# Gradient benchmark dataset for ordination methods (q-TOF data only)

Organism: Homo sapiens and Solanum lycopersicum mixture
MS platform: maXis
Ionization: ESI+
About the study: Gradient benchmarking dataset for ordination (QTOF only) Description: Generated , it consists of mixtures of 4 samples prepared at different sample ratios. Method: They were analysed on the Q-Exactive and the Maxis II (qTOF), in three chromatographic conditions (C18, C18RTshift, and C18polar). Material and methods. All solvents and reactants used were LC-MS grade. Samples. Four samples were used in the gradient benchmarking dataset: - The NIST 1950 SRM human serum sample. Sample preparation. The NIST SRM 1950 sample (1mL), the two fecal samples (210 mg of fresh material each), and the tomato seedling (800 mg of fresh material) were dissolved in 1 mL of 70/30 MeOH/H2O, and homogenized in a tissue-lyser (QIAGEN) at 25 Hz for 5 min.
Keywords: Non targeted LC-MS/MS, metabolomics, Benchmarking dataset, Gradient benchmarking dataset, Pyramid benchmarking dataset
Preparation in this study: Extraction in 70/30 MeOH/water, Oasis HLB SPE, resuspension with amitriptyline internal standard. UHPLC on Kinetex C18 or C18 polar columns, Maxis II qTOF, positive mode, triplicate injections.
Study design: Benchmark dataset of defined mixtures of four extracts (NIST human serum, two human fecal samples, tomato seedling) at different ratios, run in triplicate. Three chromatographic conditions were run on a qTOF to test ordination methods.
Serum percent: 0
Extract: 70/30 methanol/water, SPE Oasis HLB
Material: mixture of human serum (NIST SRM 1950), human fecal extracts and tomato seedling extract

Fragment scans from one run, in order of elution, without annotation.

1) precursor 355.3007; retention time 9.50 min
93.069(2); 95.048(54)
95.086(3); 96.052(4)
105.069(2); 109.063(3)
113.059(100); 114.063(8)
277.254(43); 278.256(9)
295.264(20); 296.267(5)

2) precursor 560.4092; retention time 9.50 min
95.048(7); 113.059(15)
173.011(13); 175.007(4)
181.053(6); 183.031(13)
185.027(6); 187.026(10)
189.022(5); 197.047(17)
199.042(6); 201.041(8)
209.083(12); 211.074(5)
225.077(3); 277.252(100)
278.256(18); 295.263(22)
296.267(4); 309.174(11)
311.168(4); 366.196(4)
367.190(4); 385.207(5)
387.204(5); 399.202(5)
411.206(8); 413.199(4)

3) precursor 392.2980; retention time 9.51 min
95.086(3); 108.044(16)
109.100(4); 110.059(8)
136.039(100); 137.043(8)
138.054(7); 154.051(12)
164.034(3); 206.080(2)
220.098(3); 234.115(2)
239.237(3); 290.173(2)
348.292(4); 374.268(18)
375.272(4)

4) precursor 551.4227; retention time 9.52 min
95.050(17); 96.053(10)
98.976(19); 113.060(69)
116.980(17); 133.033(13)
173.011(13); 191.021(23)
201.008(20); 206.126(71)
215.130(36); 219.019(64)
224.137(31); 248.137(20)
257.144(42); 277.256(35)
278.254(10); 295.265(38)
333.207(16); 351.224(99)
352.223(20); 369.233(100)
370.239(20); 374.264(27)
375.267(11); 393.233(26)
394.235(10); 453.254(15)

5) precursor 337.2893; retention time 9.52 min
91.056(6); 93.069(5)
95.048(100); 105.072(4)
109.063(9); 109.099(11)
120.088(3); 133.100(4)
135.117(3); 147.114(3)
177.007(3); 207.100(3)
273.133(3); 277.255(60)
278.257(10); 279.258(4)

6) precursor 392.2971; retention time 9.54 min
95.085(3); 108.044(18)
109.100(3); 110.059(9)
136.039(100); 137.042(7)
138.054(3); 154.050(9)
164.034(3); 220.097(2)
234.113(3); 239.238(4)
248.129(2); 348.292(5)
374.270(15); 375.274(3)

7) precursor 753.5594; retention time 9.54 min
125.020(2); 377.267(100)
378.269(21); 379.271(3)
399.251(62); 400.256(18)
401.259(2); 403.282(4)

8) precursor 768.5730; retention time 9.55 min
136.039(6); 374.269(5)
377.268(20); 378.270(6)
392.280(100); 393.283(24)
394.286(4); 395.276(3)
399.251(2); 415.285(3)

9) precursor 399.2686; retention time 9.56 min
95.087(93); 105.079(44)
107.085(45); 115.964(100)
117.959(40); 121.064(47)
134.981(42); 151.153(40)
155.018(59); 169.087(43)
173.009(63); 209.013(43)
220.993(41); 237.105(52)
363.216(49)

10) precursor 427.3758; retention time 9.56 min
107.084(28); 109.100(16)
119.084(34); 121.100(17)
133.100(47); 135.116(20)
145.100(24); 147.117(42)
159.116(36); 161.132(48)
163.147(23); 173.132(36)
175.149(58); 177.162(60)
187.149(45); 189.163(71)
191.178(14); 193.158(24)
201.164(100); 203.182(40)
207.174(19); 215.180(74)
216.182(18); 219.177(13)
229.194(18); 257.226(14)
269.227(17); 409.343(47)

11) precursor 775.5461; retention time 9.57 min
377.266(4); 392.279(8)
393.289(3); 395.278(16)
396.281(6); 399.251(100)
400.255(25); 401.261(3)
403.282(38); 404.289(4)

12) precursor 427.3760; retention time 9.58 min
105.069(17); 107.084(18)
109.099(17); 119.085(42)
121.100(34); 131.085(18)
133.100(40); 135.115(29)
145.102(30); 147.116(55)
149.131(23); 159.116(51)
161.132(45); 163.149(39)
173.134(35); 175.147(63)
177.164(39); 187.149(46)
189.164(69); 193.159(20)
201.164(100); 202.167(23)
203.179(33); 207.174(23)
215.181(72); 229.196(27)
241.195(17); 409.345(46)

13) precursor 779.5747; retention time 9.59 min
395.279(4); 399.252(45)
400.256(13); 401.264(3)
403.282(100); 404.285(15)
405.297(11)

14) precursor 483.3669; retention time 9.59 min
105.069(10); 110.062(10)
154.086(15); 154.998(10)
166.981(15); 173.012(10)
182.058(16); 201.162(14)
207.037(11); 317.244(11)
321.281(14); 335.273(17)
465.333(100); 466.341(28)
481.367(42)

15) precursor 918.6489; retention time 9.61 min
192.066(3); 227.145(2)
236.089(3); 319.242(6)
320.245(3); 337.254(31)
338.256(8); 339.266(3)
357.282(5); 490.296(100)
491.299(35); 492.306(8)
508.306(12); 509.306(4)
526.319(7); 527.325(3)
846.567(3); 847.581(3)
864.579(5); 865.578(3)
882.586(3); 900.595(4)
901.598(2)

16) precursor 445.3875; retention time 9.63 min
95.085(3); 137.096(3)
139.077(3); 149.095(28)
150.100(4); 151.074(4)
161.096(3); 163.112(10)
165.091(100); 166.094(11)
175.111(10); 177.091(20)
177.127(3); 179.103(4)
187.113(5); 189.092(6)
189.128(5); 191.106(18)
201.127(4); 203.106(15)
203.141(6); 204.113(4)
205.123(26); 206.125(3)
217.120(6); 219.139(6)
231.140(6); 427.355(4)

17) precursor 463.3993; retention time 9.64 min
137.096(4); 149.096(14)
163.113(10); 165.092(100)
166.095(10); 175.112(7)
177.092(14); 178.094(3)
179.109(3); 187.112(4)
189.091(4); 189.127(5)
191.107(18); 199.113(2)
201.128(4); 203.108(15)
203.144(6); 204.113(2)
205.124(25); 206.126(4)
217.124(4); 219.139(9)
231.139(9); 233.155(4)
289.219(3); 345.281(3)
427.360(13); 428.362(4)

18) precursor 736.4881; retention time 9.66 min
130.046(3); 162.022(23)
165.091(67); 166.097(5)
179.049(81); 180.053(9)
181.048(3); 189.034(2)
205.123(2); 233.059(26)
234.062(5); 235.061(3)
245.060(4); 290.081(5)
291.066(6); 308.092(100)
309.093(12); 310.087(5)
428.363(6); 429.370(3)
605.410(3); 606.390(2)

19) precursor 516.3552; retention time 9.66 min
132.045(7); 134.059(30)
135.065(4); 144.057(2)
160.039(35); 161.044(5)
178.050(100); 179.052(11)
196.060(14); 238.072(39)
239.075(5)

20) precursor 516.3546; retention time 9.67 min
132.043(9); 134.060(33)
144.055(3); 153.042(3)
160.040(52); 161.043(5)
178.050(100); 179.054(11)
196.060(16); 238.072(40)
239.074(5)

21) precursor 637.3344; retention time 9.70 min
147.116(12); 177.054(5)
227.049(2); 239.049(7)
260.992(2); 295.109(3)
337.025(45); 338.027(7)
393.088(50); 394.089(9)
449.155(2); 469.120(12)
525.182(50); 526.186(14)
527.188(2); 581.246(100)
582.245(30); 583.247(6)

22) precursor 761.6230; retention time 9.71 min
381.299(48); 382.302(12)
403.283(100); 404.286(25)
405.291(3)

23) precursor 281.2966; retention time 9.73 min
81.069(7); 91.052(5)
95.086(15); 106.063(6)
109.105(8); 119.084(3)
121.098(7); 134.095(100)
135.097(12); 149.132(3)
171.037(3); 184.999(4)
210.128(16); 211.089(4)
211.127(7); 212.133(4)

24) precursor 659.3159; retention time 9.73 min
98.101(32); 147.118(31)
219.221(26); 335.262(38)
336.263(100); 337.260(29)
339.280(38); 381.301(44)
391.168(35); 657.432(45)

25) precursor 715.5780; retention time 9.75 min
177.058(3); 335.257(100)
336.262(20); 337.252(2)
339.292(2); 403.283(30)
404.288(10)

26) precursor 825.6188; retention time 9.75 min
125.021(26); 381.313(4)
385.272(44); 386.278(20)
397.313(2); 403.281(65)
404.284(12); 445.292(100)
446.220(2); 446.294(25)
447.302(4); 566.553(2)
567.553(3)

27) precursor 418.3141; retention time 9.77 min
95.084(7); 107.086(5)
108.044(14); 109.101(6)
110.060(7); 135.116(8)
136.039(100); 137.043(7)
152.034(36); 153.038(7)
154.051(18); 180.029(10)
190.051(5); 204.065(17)
218.083(17); 222.078(11)
232.097(11); 236.090(8)
246.114(12); 250.108(16)
260.127(7); 264.125(10)
278.135(7); 292.160(6)
306.171(8); 320.187(7)
334.203(7); 400.285(12)

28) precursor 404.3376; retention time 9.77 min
103.052(4); 113.061(8)
120.081(100); 121.081(8)
125.023(4); 131.051(7)
151.985(3); 166.088(22)
270.938(2); 318.243(3)
321.284(5); 398.965(3)

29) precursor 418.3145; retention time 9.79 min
95.084(5); 107.085(4)
108.044(18); 110.059(6)
121.101(6); 134.023(5)
135.116(6); 136.039(100)
137.043(8); 152.034(40)
154.050(21); 180.029(9)
204.065(10); 218.082(13)
222.077(9); 232.098(12)
236.093(10); 246.114(7)
247.241(4); 250.107(10)
260.130(9); 264.123(8)
274.145(4); 278.142(8)
288.160(4); 292.156(6)
306.169(4); 400.286(10)

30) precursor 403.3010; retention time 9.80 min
95.051(20); 113.061(65)
115.962(20); 117.961(11)
120.080(100); 121.083(15)
125.024(15); 131.046(10)
133.971(13); 166.088(30)
181.052(15); 203.046(11)
321.277(34); 322.287(20)
343.273(23); 393.966(12)

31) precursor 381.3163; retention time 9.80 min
79.050(3); 81.033(3)
91.055(3); 95.047(36)
95.090(4); 107.048(11)
107.081(5); 109.100(3)
113.059(100); 114.061(10)
118.088(3); 119.086(5)
121.068(4); 125.096(2)
133.100(3); 135.082(5)
135.116(5); 145.100(6)
147.117(5); 149.131(3)
159.119(3); 161.132(4)
176.150(3); 205.125(3)
219.210(3); 239.203(3)
303.269(10); 321.279(11)

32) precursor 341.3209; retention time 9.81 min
77.036(4); 79.054(2)
81.069(30); 83.085(3)
93.070(9); 94.074(2)
95.084(100); 96.066(2)
96.089(11); 97.099(2)
98.100(2); 98.976(2)
109.101(59); 110.105(10)
111.114(3); 123.115(14)
124.122(2); 207.207(3)
240.230(2); 263.276(3)
281.286(6)

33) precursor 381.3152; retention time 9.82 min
91.056(7); 95.049(35)
95.086(4); 96.052(5)
105.068(5); 107.047(5)
107.085(3); 109.103(7)
113.059(100); 114.063(7)
117.070(4); 119.085(6)
121.066(4); 121.103(4)
123.083(4); 131.085(6)
133.101(4); 145.103(5)
163.114(4); 173.131(4)
187.148(3); 221.189(9)
221.229(3); 239.201(5)
261.259(3); 303.270(13)
304.275(6); 321.279(6)

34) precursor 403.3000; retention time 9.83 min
93.075(6); 95.048(16)
107.085(6); 113.058(100)
114.062(12); 117.955(6)
125.021(39); 137.058(25)
145.098(5); 147.116(7)
151.940(5); 159.119(6)
177.091(6); 181.118(6)
225.185(10); 239.196(10)
247.247(12); 253.223(5)
301.259(9); 321.281(10)
343.262(6)

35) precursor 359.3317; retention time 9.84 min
79.054(4); 81.069(20)
83.066(2); 83.085(4)
91.050(3); 93.068(6)
95.084(100); 96.087(7)
97.102(13); 107.087(3)
109.101(84); 110.103(11)
111.112(4); 123.116(24)
124.121(2); 135.117(2)
137.129(6); 138.134(2)
263.272(2); 281.283(10)

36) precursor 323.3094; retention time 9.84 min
81.073(7); 82.077(4)
83.083(4); 91.052(5)
95.047(29); 95.086(23)
96.051(10); 96.079(6)
105.070(4); 107.084(6)
109.100(17); 113.059(100)
115.063(5); 117.067(4)
121.064(5); 121.096(6)
123.116(6); 135.117(10)
136.122(4); 139.070(3)
147.117(7); 148.120(4)
163.110(4); 167.111(6)
173.132(4); 181.126(4)
195.117(4); 239.199(9)

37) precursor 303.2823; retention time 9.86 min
79.054(8); 81.033(5)
91.054(6); 93.070(10)
95.049(100); 95.086(12)
103.056(6); 105.068(15)
107.051(8); 107.084(9)
109.064(7); 109.103(7)
115.054(7); 117.068(10)
119.088(6); 121.062(18)
131.085(8); 132.088(6)
145.102(12); 158.108(5)
161.127(5); 221.195(15)
285.293(5)

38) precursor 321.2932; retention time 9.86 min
91.055(7); 94.077(4)
95.048(26); 95.082(8)
96.054(7); 105.069(15)
107.083(4); 113.059(100)
114.063(4); 121.104(5)
131.086(7); 135.080(5)
137.059(13); 145.103(4)
173.135(4); 181.088(6)
181.123(5); 225.181(4)
236.137(4); 239.205(11)

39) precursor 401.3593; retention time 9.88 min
109.064(5); 121.065(2)
137.059(100); 138.063(8)
151.075(3); 163.076(10)
177.091(32); 178.095(3)
191.107(12)

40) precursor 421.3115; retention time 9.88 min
108.043(4); 109.100(4)
124.052(5); 136.047(31)
137.060(68); 138.066(32)
139.067(10); 144.082(6)
149.058(7); 150.068(10)
151.070(4); 152.034(8)
154.050(7); 163.077(8)
175.077(11); 176.080(4)
177.091(100); 178.095(25)
191.104(4); 192.115(5)
218.081(6); 264.123(4)
313.207(5); 331.213(8)
400.334(32); 401.286(7)
401.340(34); 402.338(10)

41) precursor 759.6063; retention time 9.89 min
125.021(3); 184.077(7)
379.284(21); 380.287(5)
381.303(12); 403.284(100)
404.287(18); 405.293(3)

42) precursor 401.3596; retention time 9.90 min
109.064(5); 137.059(100)
138.063(8); 149.096(3)
151.075(4); 163.076(12)
177.092(32); 178.094(4)
191.107(11)

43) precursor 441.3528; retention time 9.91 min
107.086(2); 109.098(3)
119.082(3); 121.098(7)
125.094(2); 145.102(2)
149.134(5); 158.034(100)
159.038(14); 160.048(13)
161.093(3); 165.091(7)
173.129(2); 175.006(3)
176.045(5); 179.107(2)
191.185(2); 199.072(16)
217.123(2); 285.255(2)
303.263(3); 305.200(2)
305.284(56); 306.287(14)
317.132(2); 422.315(6)
423.320(4); 425.304(5)

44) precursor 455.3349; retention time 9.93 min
85.027(9); 124.987(2)
133.101(2); 144.102(4)
159.110(2); 161.134(3)
165.091(8); 173.021(100)
174.027(8); 191.110(2)
196.056(3); 205.130(2)
244.895(3); 305.285(2)
435.271(2); 436.289(3)
437.308(3)

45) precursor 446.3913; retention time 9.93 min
95.085(5); 109.092(3)
135.084(4); 137.096(5)
149.096(12); 151.075(30)
152.079(5); 163.112(9)
165.091(100); 166.095(15)
167.072(5); 175.075(4)
175.111(9); 177.091(20)
177.126(3); 187.110(4)
189.090(6); 189.128(3)
190.097(5); 191.106(16)
199.114(6); 201.128(3)
203.107(13); 205.122(13)
217.120(3); 219.138(5)
331.216(7); 400.341(5)

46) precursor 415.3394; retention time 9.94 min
108.044(12); 135.116(9)
136.039(100); 137.061(40)
138.067(12); 152.034(32)
154.051(19); 161.132(25)
177.092(48); 187.123(29)
204.065(10); 218.080(10)
232.098(8); 246.113(9)
255.212(24); 260.126(8)
270.208(17); 271.210(10)
273.222(27); 274.144(10)
285.234(24); 297.196(9)
300.182(14); 315.204(17)
395.307(21); 400.292(16)
400.333(28); 413.320(71)

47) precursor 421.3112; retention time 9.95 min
95.085(10); 108.043(18)
121.100(7); 135.112(6)
136.039(100); 137.042(27)
149.129(7); 152.035(42)
153.037(9); 154.050(20)
155.051(8); 180.027(9)
204.065(10); 218.083(17)
219.084(8); 232.095(9)
236.094(7); 246.116(9)
250.110(7); 264.127(11)
274.144(6); 275.146(6)
313.208(8); 321.191(6)
331.216(8); 401.285(6)
418.298(8); 419.301(13)

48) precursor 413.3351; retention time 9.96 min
119.084(9); 123.044(10)
135.117(14); 161.135(25)
174.121(17); 187.122(100)
188.139(13); 199.028(13)
199.122(39); 199.188(10)
200.128(30); 201.134(9)
213.137(49); 228.166(13)
250.108(13); 253.198(21)
270.212(51); 271.210(10)
273.212(16); 285.235(63)
297.185(11); 297.211(14)
298.222(16); 300.186(55)
315.208(80); 316.217(25)
395.306(86); 396.298(12)

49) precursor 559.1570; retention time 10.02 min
148.975(21); 167.063(31)
169.052(22); 209.012(21)
223.066(22); 224.060(47)
225.039(63); 225.065(42)
226.048(80); 227.040(76)
228.031(25); 243.090(38)
285.004(34); 286.006(31)
287.011(67); 299.062(98)
300.065(33); 301.060(100)
303.028(20); 305.022(47)
331.258(24); 337.107(23)
355.075(31); 356.079(24)
357.067(60); 358.063(37)
359.070(27); 361.024(31)

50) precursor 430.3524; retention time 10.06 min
95.086(3); 120.080(100)
121.084(13); 131.048(3)
149.059(3); 166.086(38)
167.091(5)

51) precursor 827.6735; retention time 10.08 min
120.078(7); 201.165(5)
227.175(8); 243.212(6)
255.205(9); 281.232(4)
303.203(4); 324.050(5)
357.277(16); 358.286(8)
363.308(20); 379.288(10)
381.222(5); 381.261(8)
381.316(100); 382.319(27)
399.238(6); 399.330(38)
400.336(5); 407.313(12)
421.291(5); 429.299(4)
469.336(6); 471.387(5)
474.296(8); 737.582(5)
755.625(6); 824.558(5)
